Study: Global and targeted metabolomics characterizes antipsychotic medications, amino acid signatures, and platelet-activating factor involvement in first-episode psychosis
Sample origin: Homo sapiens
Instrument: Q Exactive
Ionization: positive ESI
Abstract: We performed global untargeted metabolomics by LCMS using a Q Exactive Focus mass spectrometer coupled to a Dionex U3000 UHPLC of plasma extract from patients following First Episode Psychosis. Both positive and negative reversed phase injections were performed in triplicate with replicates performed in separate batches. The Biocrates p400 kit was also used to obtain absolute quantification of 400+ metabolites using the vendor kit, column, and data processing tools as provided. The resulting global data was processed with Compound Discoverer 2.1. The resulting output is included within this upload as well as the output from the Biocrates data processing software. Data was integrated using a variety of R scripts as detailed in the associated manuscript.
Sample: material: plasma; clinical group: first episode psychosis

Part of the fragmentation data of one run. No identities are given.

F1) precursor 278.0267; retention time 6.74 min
56.9651 (100), 64.9178 (3), 73.9912 (3), 92.1120 (3), 206.8757 (4), 231.9951 (42), 236.0714 (7), 249.0159 (3), 250.0057 (44), 255.0104 (5), 273.0204 (4)

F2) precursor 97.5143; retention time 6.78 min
55.9347 (16), 56.9651 (100), 72.9370 (14), 90.9476 (7)

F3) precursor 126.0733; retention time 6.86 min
56.9651 (100), 71.9520 (10), 75.0261 (4), 79.0210 (5), 84.9597 (68), 93.0366 (41), 102.9702 (22), 120.9806 (9), 126.0734 (3)

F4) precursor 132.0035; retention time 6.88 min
53.0024 (6), 55.9347 (38), 56.9651 (33), 57.9351 (9), 59.9305 (7), 72.9371 (48), 78.9555 (7), 78.9968 (8), 86.0964 (10), 88.0210 (8), 90.9476 (44), 97.0076 (100), 99.0032 (39), 122.0195 (63)

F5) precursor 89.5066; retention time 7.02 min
52.0007 (3), 55.9347 (36), 56.9650 (100), 57.9352 (3), 72.0329 (3), 72.9372 (20)

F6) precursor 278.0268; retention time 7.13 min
51.0233 (3), 56.9651 (100), 73.9914 (4), 84.0907 (2), 108.9709 (3), 154.8796 (3), 200.1564 (3), 221.7881 (3), 231.9950 (41), 236.0720 (5), 250.0058 (48), 255.0112 (3)

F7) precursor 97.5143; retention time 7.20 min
55.9347 (21), 56.9651 (100), 72.9371 (12), 90.9476 (9)

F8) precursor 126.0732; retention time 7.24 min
56.9651 (100), 71.9519 (9), 84.9597 (63), 93.0365 (10), 102.9702 (22), 120.9808 (15)

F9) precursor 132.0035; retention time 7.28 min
55.9347 (30), 56.9651 (8), 72.9371 (34), 86.0966 (29), 88.0217 (9), 90.9477 (29), 97.0077 (100), 99.0032 (35), 122.0194 (70), 125.9613 (8)

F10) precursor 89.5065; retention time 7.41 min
51.3788 (5), 51.6963 (4), 55.9346 (47), 56.9650 (100), 70.8403 (6), 72.9371 (41)

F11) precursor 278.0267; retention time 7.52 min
56.9651 (100), 73.9912 (4), 231.9947 (38), 236.0713 (6), 250.0059 (38), 255.0112 (6)

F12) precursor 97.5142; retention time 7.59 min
55.9347 (18), 56.9651 (100), 72.9370 (13), 90.9478 (7)

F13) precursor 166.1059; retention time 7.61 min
55.0546 (6), 56.9651 (92), 58.9953 (30), 67.0544 (4), 71.9518 (5), 74.9854 (3), 77.0193 (4), 79.0544 (5), 84.9596 (100), 102.9702 (21), 120.9810 (8)

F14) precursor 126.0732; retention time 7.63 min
56.9651 (100), 71.9519 (11), 84.9596 (68), 93.0367 (11), 102.9702 (20), 120.9806 (13)

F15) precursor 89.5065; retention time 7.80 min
55.9347 (60), 56.9650 (100), 72.9371 (36), 73.1034 (4)

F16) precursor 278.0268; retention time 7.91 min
56.9651 (100), 73.9913 (7), 91.9205 (3), 91.9255 (4), 95.0693 (2), 113.1263 (3), 143.8319 (3), 231.9948 (38), 236.0724 (5), 250.0056 (43), 255.0111 (5)

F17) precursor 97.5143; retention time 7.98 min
55.9347 (14), 56.9651 (100), 72.9372 (13), 90.9476 (3)

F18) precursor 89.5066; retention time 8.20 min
54.8464 (3), 55.9347 (41), 56.9651 (100), 67.6647 (3), 72.9370 (23), 76.4097 (3), 79.8654 (3), 86.6252 (3)

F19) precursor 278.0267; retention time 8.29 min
56.9651 (100), 73.9912 (6), 106.9758 (3), 136.9453 (3), 149.0229 (3), 152.8035 (3), 207.7971 (3), 217.1829 (3), 217.2050 (3), 231.9952 (44), 236.0707 (6), 250.0055 (36), 255.0110 (13)

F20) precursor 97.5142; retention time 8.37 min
55.9347 (19), 56.9651 (100), 72.9370 (17), 90.9476 (4)

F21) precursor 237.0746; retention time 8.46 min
56.9651 (100), 73.9913 (6), 74.9753 (3), 196.1687 (4), 224.7743 (3), 227.2144 (3), 231.9943 (28)

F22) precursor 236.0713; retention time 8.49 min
55.9347 (6), 56.9651 (100), 66.0198 (5), 78.9010 (6), 94.1320 (5), 99.0671 (5), 180.8544 (6), 196.1673 (9), 231.9955 (31)

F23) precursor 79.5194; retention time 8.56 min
51.0061 (4), 53.0026 (40), 53.9591 (5), 56.9651 (100), 68.6622 (6), 70.9498 (5), 71.2009 (5), 71.6619 (5)

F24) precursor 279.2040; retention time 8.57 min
56.9652 (100), 208.9932 (5), 224.8773 (6), 227.2290 (5), 231.9951 (33), 250.0063 (38), 279.2047 (50)

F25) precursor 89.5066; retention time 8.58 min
55.9347 (99), 56.9651 (100), 57.0579 (4), 72.9372 (48), 77.0302 (5)

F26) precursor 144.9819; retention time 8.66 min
56.9650 (38), 59.9307 (3), 60.0445 (3), 60.0836 (3), 62.9292 (100), 70.0652 (3), 71.9520 (4), 78.9971 (6), 84.9596 (30), 88.0756 (8), 97.0076 (75), 102.9703 (3), 120.9802 (5), 121.9663 (30), 122.0192 (59), 129.8608 (4)

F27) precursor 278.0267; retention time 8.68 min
55.9347 (2), 56.9650 (100), 73.9913 (4), 231.9954 (40), 236.0697 (5), 250.0053 (42), 255.0118 (12), 268.0161 (4), 273.0229 (5)

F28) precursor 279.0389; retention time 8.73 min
56.9650 (100), 74.9750 (5), 231.9953 (33), 250.0053 (26), 279.0396 (83)

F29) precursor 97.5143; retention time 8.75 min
54.9380 (2), 55.9347 (22), 56.9651 (100), 72.9372 (15), 72.9408 (2), 90.9475 (4), 94.1010 (2)

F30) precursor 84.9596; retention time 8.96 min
53.0025 (11), 56.9651 (100), 68.0401 (4), 71.9519 (8), 84.9595 (12)

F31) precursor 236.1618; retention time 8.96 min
55.9347 (4), 56.9651 (100), 73.9914 (7), 74.9753 (4), 76.0503 (3), 93.0011 (3), 101.0657 (4), 189.9575 (4), 195.0084 (3), 231.9954 (31), 236.1619 (15)

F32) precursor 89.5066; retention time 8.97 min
55.9347 (93), 56.9651 (100), 57.9350 (8), 72.9371 (65)

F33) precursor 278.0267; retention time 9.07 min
56.9650 (100), 73.9913 (3), 101.8819 (3), 133.0933 (3), 134.9218 (3), 157.1527 (3), 217.1552 (3), 231.9949 (42), 232.9979 (3), 236.0716 (7), 250.0054 (51), 251.2206 (3), 255.0103 (7), 276.0995 (3)

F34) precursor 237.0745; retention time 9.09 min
55.9346 (5), 56.9650 (100), 73.9915 (7), 87.0669 (4), 122.0659 (4), 149.9779 (4), 231.9948 (29)

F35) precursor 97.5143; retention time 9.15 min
55.9347 (19), 56.9651 (100), 72.9372 (16), 90.9476 (7), 91.9224 (9)

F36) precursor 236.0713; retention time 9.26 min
56.9650 (100), 67.0545 (5), 91.0543 (5), 231.9951 (12)

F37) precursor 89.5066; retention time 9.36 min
55.9347 (100), 56.9651 (88), 57.9352 (7), 72.9370 (51)

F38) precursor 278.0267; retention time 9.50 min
56.9650 (100), 65.8813 (3), 87.0184 (2), 93.1001 (3), 94.9015 (3), 231.9945 (38), 236.0719 (6), 250.0055 (40), 255.0106 (7), 268.0161 (3), 273.0217 (4)

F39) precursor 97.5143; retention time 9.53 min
55.9347 (19), 56.9651 (100), 72.9372 (16), 90.9475 (3)

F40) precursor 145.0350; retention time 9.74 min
55.0183 (2), 56.9650 (27), 58.0654 (5), 62.9292 (100), 66.9503 (2), 78.9969 (5), 79.0959 (3), 84.9596 (16), 88.0757 (5), 97.0076 (50), 99.0032 (4), 99.0808 (3), 102.9703 (4), 103.9556 (3), 120.9806 (3), 121.9660 (39), 122.0192 (35)

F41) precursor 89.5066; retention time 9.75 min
55.9347 (99), 56.9650 (100), 57.9349 (10), 65.0066 (4), 67.8830 (4), 72.9371 (69)

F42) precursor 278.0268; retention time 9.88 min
56.9650 (100), 73.9914 (5), 81.9983 (2), 89.1035 (3), 231.9948 (43), 236.0717 (10), 250.0059 (50), 255.0107 (6)

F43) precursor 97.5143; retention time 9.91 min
55.9346 (23), 56.9651 (100), 72.9372 (15), 86.0190 (2), 90.9478 (3), 91.9220 (9), 91.9270 (2)

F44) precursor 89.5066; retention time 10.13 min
55.9347 (100), 56.9650 (75), 57.9352 (7), 60.9565 (5), 63.9021 (5), 72.9371 (68)

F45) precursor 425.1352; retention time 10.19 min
50.9989 (3), 56.9651 (14), 72.0631 (4), 86.0967 (5), 92.9181 (3), 99.1176 (3), 227.8054 (4), 255.0540 (4), 262.0092 (4), 425.1358 (100)

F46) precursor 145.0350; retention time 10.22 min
55.0546 (3), 56.9651 (23), 57.0703 (2), 60.0447 (4), 62.9292 (100), 71.0492 (3), 84.9597 (14), 88.0756 (4), 91.9217 (2), 97.0076 (36), 99.0805 (4), 102.9700 (3), 103.9563 (3), 121.9659 (33), 122.0192 (34)

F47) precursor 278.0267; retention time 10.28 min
51.0233 (3), 53.0026 (4), 56.9651 (26), 57.0702 (100), 58.0735 (3), 65.0388 (4), 91.0541 (3), 95.0492 (4), 115.0541 (4), 128.0624 (3), 179.1065 (24), 180.1096 (8), 231.9952 (15), 235.1692 (34), 236.1728 (10), 250.0059 (11)

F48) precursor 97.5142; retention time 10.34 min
55.9346 (17), 56.9650 (100), 72.9371 (13), 77.8957 (2), 83.9251 (2)

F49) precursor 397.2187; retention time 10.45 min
56.9650 (7), 75.0501 (6), 86.0965 (10), 98.9840 (7), 174.1114 (7), 184.0736 (16), 311.8792 (7), 397.2195 (100)

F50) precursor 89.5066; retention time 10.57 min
55.9347 (76), 56.9650 (100), 57.9350 (11), 72.9371 (55), 77.8931 (4)

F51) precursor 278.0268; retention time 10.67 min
51.9170 (2), 56.9651 (100), 73.9914 (5), 91.9214 (3), 110.1247 (3), 231.9946 (45), 236.0715 (12), 250.0062 (42), 255.0105 (7), 273.0212 (4)

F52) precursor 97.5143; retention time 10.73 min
55.9346 (16), 56.9651 (100), 72.9372 (15), 90.9476 (4), 91.9249 (3)

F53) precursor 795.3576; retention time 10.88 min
60.0810 (3), 86.0963 (9), 124.9996 (5), 184.0732 (14), 409.1746 (100), 410.1781 (11), 795.3604 (8)

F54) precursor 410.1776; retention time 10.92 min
56.9650 (100), 71.0728 (25), 86.0963 (73), 98.9836 (14), 146.9024 (17), 166.2041 (12), 343.1944 (71), 410.1785 (92)

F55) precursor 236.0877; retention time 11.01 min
55.9347 (6), 56.9651 (100), 66.9525 (4), 81.0383 (5), 91.0542 (5), 107.0854 (11), 135.1560 (4), 222.1406 (5), 231.9952 (21)

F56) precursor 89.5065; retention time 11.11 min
55.9347 (100), 56.9651 (90), 57.9351 (15), 72.9372 (66)

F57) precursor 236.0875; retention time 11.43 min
55.9348 (6), 56.9650 (100), 73.9911 (7), 91.9240 (5), 117.0988 (4), 117.1511 (3), 120.9683 (4), 135.0798 (4), 171.0130 (4), 231.9950 (24)

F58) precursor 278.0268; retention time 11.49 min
56.9651 (100), 62.9408 (2), 69.0537 (3), 89.9440 (3), 91.9213 (4), 91.9259 (3), 98.9091 (3), 230.2022 (3), 231.9952 (51), 232.9977 (3), 236.0722 (5), 250.0057 (47), 255.0113 (7)

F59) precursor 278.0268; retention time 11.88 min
51.0233 (3), 56.9651 (100), 57.0702 (4), 73.9914 (5), 74.9753 (5), 79.0543 (2), 81.0699 (2), 92.0019 (3), 149.0231 (2), 213.9835 (4), 231.9950 (47), 232.9976 (2), 236.0715 (12), 237.0745 (3), 250.0056 (48), 251.0087 (4), 255.0105 (10), 273.0216 (5)

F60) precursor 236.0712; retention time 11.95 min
56.9651 (100), 103.1347 (7), 147.8596 (7), 161.9122 (7), 173.7919 (7), 196.1695 (15), 224.9144 (6), 231.9954 (29)

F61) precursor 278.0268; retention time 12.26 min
51.0233 (5), 56.9650 (100), 57.0701 (2), 67.0543 (5), 73.9913 (6), 74.9755 (2), 81.0701 (4), 95.0855 (4), 167.0853 (3), 223.0750 (2), 231.9948 (43), 236.0712 (10), 250.0054 (46), 251.0706 (6), 255.0116 (11), 273.0226 (7)

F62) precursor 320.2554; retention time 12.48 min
54.4350 (2), 56.9650 (13), 71.6026 (2), 85.6765 (2), 100.9754 (3), 114.6775 (3), 132.6516 (2), 253.3856 (3), 320.2557 (100)

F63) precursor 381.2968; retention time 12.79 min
86.0611 (4), 89.0371 (5), 91.9258 (9), 118.8507 (4), 119.1260 (5), 184.0734 (10), 344.8404 (5), 381.2981 (100)

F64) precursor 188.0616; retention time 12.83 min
50.0155 (9), 55.9347 (100), 56.9351 (5), 56.9651 (92), 57.0701 (40), 59.9303 (6), 70.9578 (7), 72.9372 (49), 73.9913 (7), 88.9683 (8), 90.9477 (41), 106.9042 (10), 108.9584 (6), 113.9642 (6), 155.8019 (6), 164.9843 (50)

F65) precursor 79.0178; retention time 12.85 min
51.0233 (6), 53.0025 (100), 53.9978 (7), 55.0181 (8), 56.9651 (27), 58.8749 (5), 61.0109 (8), 63.9979 (37), 72.5176 (5), 72.9064 (4), 79.0212 (22)

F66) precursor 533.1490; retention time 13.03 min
85.9829 (3), 91.0542 (16), 106.1454 (3), 175.0571 (3), 528.2513 (5), 530.6551 (4), 533.1490 (100)

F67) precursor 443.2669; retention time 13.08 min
56.9651 (100), 71.9518 (9), 74.0388 (4), 91.9214 (11), 91.9271 (9), 161.9660 (4), 341.2355 (32), 359.2458 (17), 443.2643 (37)

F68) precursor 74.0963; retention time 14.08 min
55.0545 (15), 74.0964 (100)

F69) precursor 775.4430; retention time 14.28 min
86.0964 (9), 124.9999 (6), 159.0085 (13), 184.0735 (16), 313.1814 (8), 399.2172 (100), 400.2213 (12)

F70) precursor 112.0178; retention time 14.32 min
56.9651 (7), 57.9351 (100), 59.9304 (51), 91.9216 (36)

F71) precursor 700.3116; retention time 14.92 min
86.0964 (7), 91.9220 (24), 184.0731 (7), 195.2363 (6), 214.2453 (6), 268.1337 (6), 572.3090 (7), 659.2858 (100), 660.2968 (11)
